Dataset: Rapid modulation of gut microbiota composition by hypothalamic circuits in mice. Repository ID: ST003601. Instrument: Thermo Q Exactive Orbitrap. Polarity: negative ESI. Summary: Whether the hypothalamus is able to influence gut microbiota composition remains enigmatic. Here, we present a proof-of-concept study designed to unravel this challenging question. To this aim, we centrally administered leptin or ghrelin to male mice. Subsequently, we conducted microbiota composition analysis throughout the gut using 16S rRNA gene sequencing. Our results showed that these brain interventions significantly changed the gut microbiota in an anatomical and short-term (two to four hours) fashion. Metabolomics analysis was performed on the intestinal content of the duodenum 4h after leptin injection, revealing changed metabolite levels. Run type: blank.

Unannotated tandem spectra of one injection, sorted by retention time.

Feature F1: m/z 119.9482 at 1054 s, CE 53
strong (>30%): 61.9883
weak (<5%): 51.1473 54.6742 55.2163 64.9325 68.1057 70.5959 93.2692

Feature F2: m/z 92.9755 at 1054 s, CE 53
strong (>30%): 57.1992 63.9039

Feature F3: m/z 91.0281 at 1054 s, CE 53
strong (>30%): 53.4203 53.4662 75.5182

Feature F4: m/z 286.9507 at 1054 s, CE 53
strong (>30%): 68.9959
medium (5-30%): 91.9919 112.9869 115.1097 130.9651 184.0945 214.9149 253.7798 272.1029 274.2321

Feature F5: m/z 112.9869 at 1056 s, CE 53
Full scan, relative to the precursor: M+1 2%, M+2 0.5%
strong (>30%): 68.9958
weak (<5%): 112.9872

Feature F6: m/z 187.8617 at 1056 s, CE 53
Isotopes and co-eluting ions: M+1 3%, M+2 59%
strong (>30%): 61.9883 141.8696 159.8800
medium (5-30%): 187.8621

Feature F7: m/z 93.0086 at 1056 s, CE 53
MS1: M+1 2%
strong (>30%): 65.0144 83.0702 93.0101

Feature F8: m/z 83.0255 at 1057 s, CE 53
strong (>30%): 83.0256
medium (5-30%): 76.1540

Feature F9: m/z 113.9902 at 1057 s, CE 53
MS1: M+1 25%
strong (>30%): 68.9958 69.9993
medium (5-30%): 54.0390 54.0794 72.0964

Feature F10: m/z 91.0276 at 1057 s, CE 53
strong (>30%): 51.0152 51.0356 56.8892 61.0210 67.9181 69.9987 75.0150 76.9493 81.8977 82.9705

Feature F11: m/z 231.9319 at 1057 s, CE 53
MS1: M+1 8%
strong (>30%): 61.9883 99.9274
medium (5-30%): 53.0182 81.9937 178.2079 195.1147

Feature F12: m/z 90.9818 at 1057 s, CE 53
strong (>30%): 56.7728 57.8374 60.2613 65.9076 67.2805 71.6508

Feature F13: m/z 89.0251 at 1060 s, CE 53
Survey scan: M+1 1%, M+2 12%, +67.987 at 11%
strong (>30%): 89.0251
medium (5-30%): 59.0138
weak (<5%): 71.0385 72.1058

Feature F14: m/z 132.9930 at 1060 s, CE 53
strong (>30%): 68.9958
medium (5-30%): 112.9867
weak (<5%): 73.8838

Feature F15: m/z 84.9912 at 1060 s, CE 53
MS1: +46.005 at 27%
strong (>30%): 84.9913
medium (5-30%): 79.4747

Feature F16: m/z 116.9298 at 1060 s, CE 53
strong (>30%): 99.9268 116.9298
medium (5-30%): 51.1942 60.3547 64.9631 67.4674 68.7868

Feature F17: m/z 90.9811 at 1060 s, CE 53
strong (>30%): 57.0888 63.9460 66.5896 68.7988 74.7719

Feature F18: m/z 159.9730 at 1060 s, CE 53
strong (>30%): 61.9884
medium (5-30%): 141.8691
weak (<5%): 90.0597 139.0281

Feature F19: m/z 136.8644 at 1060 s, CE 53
strong (>30%): 136.8643
medium (5-30%): 52.0452 55.0045 66.0872 72.9760 91.9894 92.9209 93.0356

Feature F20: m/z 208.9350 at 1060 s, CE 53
strong (>30%): 68.9957 91.9913
medium (5-30%): 61.9884 102.9585

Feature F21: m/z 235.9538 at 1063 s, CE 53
strong (>30%): 61.9883

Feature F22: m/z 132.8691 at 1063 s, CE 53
strong (>30%): 68.9958 132.8693
medium (5-30%): 91.9900 112.9873
weak (<5%): 61.9824 84.0275 113.9939

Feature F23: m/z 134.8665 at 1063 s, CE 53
strong (>30%): 134.8668
medium (5-30%): 91.9896
weak (<5%): 89.0253 91.9948 110.9353

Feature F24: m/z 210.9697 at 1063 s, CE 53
strong (>30%): 68.9958
medium (5-30%): 68.9923 91.9901 112.9870 144.8311 158.0516

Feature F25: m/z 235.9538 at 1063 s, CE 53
strong (>30%): 61.9883
medium (5-30%): 69.4251 219.9090
weak (<5%): 63.9175

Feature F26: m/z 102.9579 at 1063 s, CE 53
strong (>30%): 57.0344 59.0138 91.9921

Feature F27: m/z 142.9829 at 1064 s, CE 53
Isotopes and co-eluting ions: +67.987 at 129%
strong (>30%): 58.0409 73.9183 75.0092 83.9871 109.9883 113.1126 120.9320

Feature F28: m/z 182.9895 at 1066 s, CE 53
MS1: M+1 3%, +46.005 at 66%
strong (>30%): 68.9958
medium (5-30%): 112.9871

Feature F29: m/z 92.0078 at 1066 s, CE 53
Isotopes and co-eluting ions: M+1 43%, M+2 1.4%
strong (>30%): 57.7672 60.3269 63.9709 65.5951 69.3257 86.4606

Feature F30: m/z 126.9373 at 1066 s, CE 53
strong (>30%): 82.9466
medium (5-30%): 91.9891
weak (<5%): 52.0369 85.0613 119.8704

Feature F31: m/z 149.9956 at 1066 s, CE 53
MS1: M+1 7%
strong (>30%): 57.0213 81.0912 91.9889 106.0064 149.9962

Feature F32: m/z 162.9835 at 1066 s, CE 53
strong (>30%): 61.9884 91.9914 118.9938
medium (5-30%): 53.0190 137.8190

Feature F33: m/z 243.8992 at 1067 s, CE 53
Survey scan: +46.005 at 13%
strong (>30%): 61.9883
medium (5-30%): 61.9467 86.8782 103.9219 136.0308 200.1511

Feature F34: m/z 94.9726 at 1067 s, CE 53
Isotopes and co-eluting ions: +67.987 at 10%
strong (>30%): 51.9726 86.8952

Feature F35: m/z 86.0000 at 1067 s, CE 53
strong (>30%): 86.0003
medium (5-30%): 57.9614 57.9874 84.0041

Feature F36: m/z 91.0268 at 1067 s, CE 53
strong (>30%): 65.8128 68.8279 70.8534 83.0538 83.6001

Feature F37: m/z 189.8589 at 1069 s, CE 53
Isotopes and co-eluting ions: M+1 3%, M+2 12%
strong (>30%): 61.9883 143.8665 161.8771
weak (<5%): 91.1270 163.0074 189.8604

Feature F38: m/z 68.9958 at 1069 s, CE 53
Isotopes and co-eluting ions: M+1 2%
strong (>30%): 52.6984

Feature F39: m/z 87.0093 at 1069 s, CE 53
strong (>30%): 87.0094
medium (5-30%): 53.3781

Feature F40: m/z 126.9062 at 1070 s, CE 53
strong (>30%): 82.9466 126.9067
weak (<5%): 55.9884 91.9311

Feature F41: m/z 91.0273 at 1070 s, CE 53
strong (>30%): 51.5269 51.9246 71.7981

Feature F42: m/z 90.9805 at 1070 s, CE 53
strong (>30%): 57.1590 61.2588 68.6760

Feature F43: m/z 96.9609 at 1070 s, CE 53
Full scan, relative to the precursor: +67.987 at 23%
strong (>30%): 78.9594 79.9577 96.9611
medium (5-30%): 91.9922
weak (<5%): 68.9299

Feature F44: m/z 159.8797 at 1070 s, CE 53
strong (>30%): 61.9883
medium (5-30%): 141.8695 159.8796
weak (<5%): 64.9532 79.0822 139.1448

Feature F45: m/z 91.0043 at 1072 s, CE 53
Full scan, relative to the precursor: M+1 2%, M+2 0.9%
strong (>30%): 50.6954 71.1568 83.7134 84.6459

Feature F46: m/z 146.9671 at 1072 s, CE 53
strong (>30%): 61.9883

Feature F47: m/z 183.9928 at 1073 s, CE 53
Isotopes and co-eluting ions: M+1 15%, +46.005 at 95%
strong (>30%): 68.9959 69.9993
medium (5-30%): 112.9872 113.9906
weak (<5%): 128.0767 151.1642

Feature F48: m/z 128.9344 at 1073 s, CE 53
strong (>30%): 84.9438
medium (5-30%): 54.7023 56.0886 56.2125 59.8577 60.4302 62.3553 91.9893 126.6030

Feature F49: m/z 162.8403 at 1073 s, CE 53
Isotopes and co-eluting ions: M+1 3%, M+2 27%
strong (>30%): 61.9884 118.9938 162.8403
medium (5-30%): 81.9126

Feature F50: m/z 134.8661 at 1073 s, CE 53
strong (>30%): 134.8667
weak (<5%): 60.8948 86.0899 88.9558 91.9908 95.0735 112.9307

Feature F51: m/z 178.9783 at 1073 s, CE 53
strong (>30%): 84.9912
medium (5-30%): 79.9595 91.9912 120.0541

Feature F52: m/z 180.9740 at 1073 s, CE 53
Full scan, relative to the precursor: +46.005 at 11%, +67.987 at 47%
strong (>30%): 68.8925 68.9957 83.0256 83.9389 91.9933 92.9210 112.9875 118.8742

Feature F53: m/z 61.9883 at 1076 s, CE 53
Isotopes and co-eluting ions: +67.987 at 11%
strong (>30%): 61.9883

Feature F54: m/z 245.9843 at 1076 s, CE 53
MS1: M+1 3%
strong (>30%): 61.9883

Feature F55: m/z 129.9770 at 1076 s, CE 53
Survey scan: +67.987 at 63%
strong (>30%): 61.9883
weak (<5%): 71.1786 101.4564 126.1580

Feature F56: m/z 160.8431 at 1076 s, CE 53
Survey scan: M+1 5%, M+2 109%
strong (>30%): 160.8439
medium (5-30%): 60.7211 61.9885 106.5108

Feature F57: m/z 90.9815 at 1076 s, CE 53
strong (>30%): 52.6643 55.9807 57.1467 61.6887 62.2881 66.3312 81.8162 85.2688 86.8591

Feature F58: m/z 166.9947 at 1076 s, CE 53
strong (>30%): 68.9959
medium (5-30%): 61.9179 68.9992 69.0098 91.9932

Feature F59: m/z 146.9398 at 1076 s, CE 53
strong (>30%): 61.9883

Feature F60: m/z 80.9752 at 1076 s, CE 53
strong (>30%): 50.5007 57.7198 66.5565 70.1683

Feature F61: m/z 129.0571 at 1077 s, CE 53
strong (>30%): 84.9438
medium (5-30%): 51.0435 54.9333 61.9888

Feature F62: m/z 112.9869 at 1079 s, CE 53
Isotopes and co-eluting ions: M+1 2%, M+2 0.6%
strong (>30%): 68.9959
weak (<5%): 112.9872

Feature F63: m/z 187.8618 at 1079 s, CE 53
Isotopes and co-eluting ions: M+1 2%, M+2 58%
strong (>30%): 61.9883 141.8694 159.8800
weak (<5%): 111.0187 187.8622

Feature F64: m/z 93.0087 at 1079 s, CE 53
strong (>30%): 52.0423 55.7346 56.9223 66.4136 93.0105

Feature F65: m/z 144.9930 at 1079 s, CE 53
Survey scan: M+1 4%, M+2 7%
strong (>30%): 78.9663 80.9962 98.9730
medium (5-30%): 91.9932

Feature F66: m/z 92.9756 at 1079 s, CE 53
strong (>30%): 51.1934 55.5359 64.5997 65.0145

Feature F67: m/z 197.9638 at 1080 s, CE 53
strong (>30%): 61.9883 68.9958
medium (5-30%): 103.9777
weak (<5%): 69.0794 112.9875

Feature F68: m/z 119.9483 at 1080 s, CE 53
strong (>30%): 61.9883
weak (<5%): 59.9112 60.1005 62.6925 70.7943

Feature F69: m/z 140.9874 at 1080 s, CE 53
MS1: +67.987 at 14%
strong (>30%): 52.6821 68.4051 68.9959 91.9894 91.9942 102.8057 128.5856

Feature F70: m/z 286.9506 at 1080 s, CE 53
strong (>30%): 68.9958
medium (5-30%): 91.9884 91.9935 112.9868 154.1300 194.9759 214.9153 270.7846

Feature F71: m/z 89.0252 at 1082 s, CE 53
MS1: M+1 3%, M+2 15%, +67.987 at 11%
strong (>30%): 89.0250
weak (<5%): 59.0139

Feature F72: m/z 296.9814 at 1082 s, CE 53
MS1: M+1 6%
strong (>30%): 68.9959
medium (5-30%): 112.9871
weak (<5%): 83.0429 214.9135 236.2428

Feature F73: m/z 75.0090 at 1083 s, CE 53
strong (>30%): 75.0090
medium (5-30%): 72.9933
weak (<5%): 57.5025 65.7133

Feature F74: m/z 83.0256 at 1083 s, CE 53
strong (>30%): 83.0255
medium (5-30%): 62.3982

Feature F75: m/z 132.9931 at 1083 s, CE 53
strong (>30%): 68.9958
medium (5-30%): 50.9197 63.0678 84.1196 112.9876

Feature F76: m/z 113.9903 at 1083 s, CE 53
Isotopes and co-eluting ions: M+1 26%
strong (>30%): 68.9958 69.9993
medium (5-30%): 50.4603 51.5068 62.4104 69.3296 69.9960 78.6097 87.3557

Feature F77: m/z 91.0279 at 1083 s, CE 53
strong (>30%): 86.7111

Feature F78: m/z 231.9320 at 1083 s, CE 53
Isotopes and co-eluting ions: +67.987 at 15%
strong (>30%): 61.9884 99.9268
medium (5-30%): 70.5098 71.6113 73.4125 92.4105 125.7213

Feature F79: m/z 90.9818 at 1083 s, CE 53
strong (>30%): 55.0308 79.8856 82.9989

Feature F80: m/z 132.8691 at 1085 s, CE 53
strong (>30%): 68.9958 132.8693
medium (5-30%): 91.9937 112.9873
weak (<5%): 91.9890 117.0399

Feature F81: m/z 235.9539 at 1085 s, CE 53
strong (>30%): 61.9883
weak (<5%): 91.9913

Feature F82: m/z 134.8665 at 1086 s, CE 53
strong (>30%): 134.8667
weak (<5%): 51.4440 58.6776 66.2277 72.7013 100.8462

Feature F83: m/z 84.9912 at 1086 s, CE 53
strong (>30%): 84.9912
medium (5-30%): 54.0846 65.0712

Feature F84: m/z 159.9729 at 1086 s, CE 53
strong (>30%): 61.9883
medium (5-30%): 141.8696
weak (<5%): 118.0806

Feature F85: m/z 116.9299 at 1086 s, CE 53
strong (>30%): 99.9269 116.9302
medium (5-30%): 76.9286 91.9922

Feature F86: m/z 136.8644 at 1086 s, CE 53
strong (>30%): 136.8640
medium (5-30%): 93.0355 116.0761 131.1230

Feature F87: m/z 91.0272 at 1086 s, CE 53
strong (>30%): 53.1120 54.4666 54.5388 58.9900 68.3950

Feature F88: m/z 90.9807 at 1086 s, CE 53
strong (>30%): 53.8368 54.5571 57.2204 59.4455 60.1696 74.0199 80.0991

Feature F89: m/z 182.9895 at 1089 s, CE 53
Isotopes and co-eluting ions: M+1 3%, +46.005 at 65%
strong (>30%): 68.9958 112.9871

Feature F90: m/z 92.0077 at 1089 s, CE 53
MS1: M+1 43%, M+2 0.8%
strong (>30%): 51.6520 56.7724 60.1575 77.6768 81.8064

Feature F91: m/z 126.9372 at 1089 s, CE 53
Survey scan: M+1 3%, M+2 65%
strong (>30%): 82.9465
medium (5-30%): 111.3545
weak (<5%): 50.5340 63.6696 72.7614 74.7647 84.2266 86.7170 89.6798 119.2208

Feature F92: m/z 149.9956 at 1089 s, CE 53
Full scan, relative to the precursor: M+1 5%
strong (>30%): 66.5267 70.2516 91.9908

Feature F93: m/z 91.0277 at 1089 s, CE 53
strong (>30%): 72.4595 86.7120

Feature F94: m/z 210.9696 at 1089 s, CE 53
strong (>30%): 68.9957
medium (5-30%): 63.9089 91.9919 177.9822

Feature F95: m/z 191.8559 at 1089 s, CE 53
strong (>30%): 61.9884 145.8636 163.8746
medium (5-30%): 55.0838 90.1113

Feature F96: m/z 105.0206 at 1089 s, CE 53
strong (>30%): 59.0138
medium (5-30%): 70.9982 91.9890 99.9795

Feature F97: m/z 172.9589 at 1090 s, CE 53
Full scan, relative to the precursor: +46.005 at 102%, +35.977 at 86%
strong (>30%): 154.9486
medium (5-30%): 51.0004 76.9703 91.9921 128.8792 172.9593

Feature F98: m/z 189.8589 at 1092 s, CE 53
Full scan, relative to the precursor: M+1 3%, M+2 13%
strong (>30%): 61.9884 143.8664 161.8770
medium (5-30%): 189.8584
weak (<5%): 77.0004 176.9189

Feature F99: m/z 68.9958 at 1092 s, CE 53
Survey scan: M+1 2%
strong (>30%): 52.0690 55.0506 59.0866

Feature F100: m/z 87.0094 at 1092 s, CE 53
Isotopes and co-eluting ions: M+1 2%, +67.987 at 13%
strong (>30%): 87.0095
medium (5-30%): 53.4321 58.2661 66.0353 79.3541 84.3542

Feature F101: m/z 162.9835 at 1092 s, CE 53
strong (>30%): 61.9886
medium (5-30%): 79.0754 91.9921 102.0227 118.9945

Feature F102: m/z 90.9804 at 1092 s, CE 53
strong (>30%): 77.8838 80.0970 82.8951

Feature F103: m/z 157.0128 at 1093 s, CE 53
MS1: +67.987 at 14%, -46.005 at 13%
strong (>30%): 50.9334 52.0363 60.0828 89.0253 91.9901

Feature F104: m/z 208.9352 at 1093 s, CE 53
strong (>30%): 68.9958
medium (5-30%): 61.9883 67.8899 73.0787 80.0884 91.9889 91.9936 112.9869 159.8810

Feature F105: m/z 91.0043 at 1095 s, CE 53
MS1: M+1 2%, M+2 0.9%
strong (>30%): 53.1440 53.8243 57.6281 59.6961 60.3512 67.2231 69.6528 73.4534

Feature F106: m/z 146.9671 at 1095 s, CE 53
strong (>30%): 61.9884

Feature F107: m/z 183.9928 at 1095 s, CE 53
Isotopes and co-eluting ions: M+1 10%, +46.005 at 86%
strong (>30%): 68.9959 69.9992
medium (5-30%): 112.9872 113.9905

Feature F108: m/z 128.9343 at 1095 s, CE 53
strong (>30%): 84.9438
medium (5-30%): 52.4874 60.4780 66.8217 114.6031

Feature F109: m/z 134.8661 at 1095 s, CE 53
strong (>30%): 134.8668
weak (<5%): 64.8200 76.5082 116.7474 119.3569

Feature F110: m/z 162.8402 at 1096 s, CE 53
strong (>30%): 61.9884 118.9941 162.8402
medium (5-30%): 60.0859 72.0391 114.1189

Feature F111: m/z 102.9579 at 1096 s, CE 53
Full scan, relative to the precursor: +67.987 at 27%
strong (>30%): 52.1947 57.0344 59.0138 61.9884 83.1603

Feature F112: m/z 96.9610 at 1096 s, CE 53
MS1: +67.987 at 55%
strong (>30%): 78.9594 79.9577 96.9611
weak (<5%): 62.0179 91.9917

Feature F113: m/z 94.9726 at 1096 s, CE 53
strong (>30%): 50.7111 51.5410 52.1353 52.6884 66.2432 66.6907 67.7161

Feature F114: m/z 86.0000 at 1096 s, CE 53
strong (>30%): 86.0004
medium (5-30%): 79.2076 80.3516

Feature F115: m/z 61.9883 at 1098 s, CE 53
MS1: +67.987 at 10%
strong (>30%): 61.9884

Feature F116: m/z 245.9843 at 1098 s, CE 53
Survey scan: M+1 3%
strong (>30%): 61.9884

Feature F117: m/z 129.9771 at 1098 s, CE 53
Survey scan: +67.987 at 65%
strong (>30%): 61.9883
weak (<5%): 91.9917

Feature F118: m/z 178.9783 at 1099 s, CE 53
strong (>30%): 84.9912
medium (5-30%): 53.5704 64.9120 73.5278 86.7113 97.2785 106.4149 127.5894 146.4793 158.0247
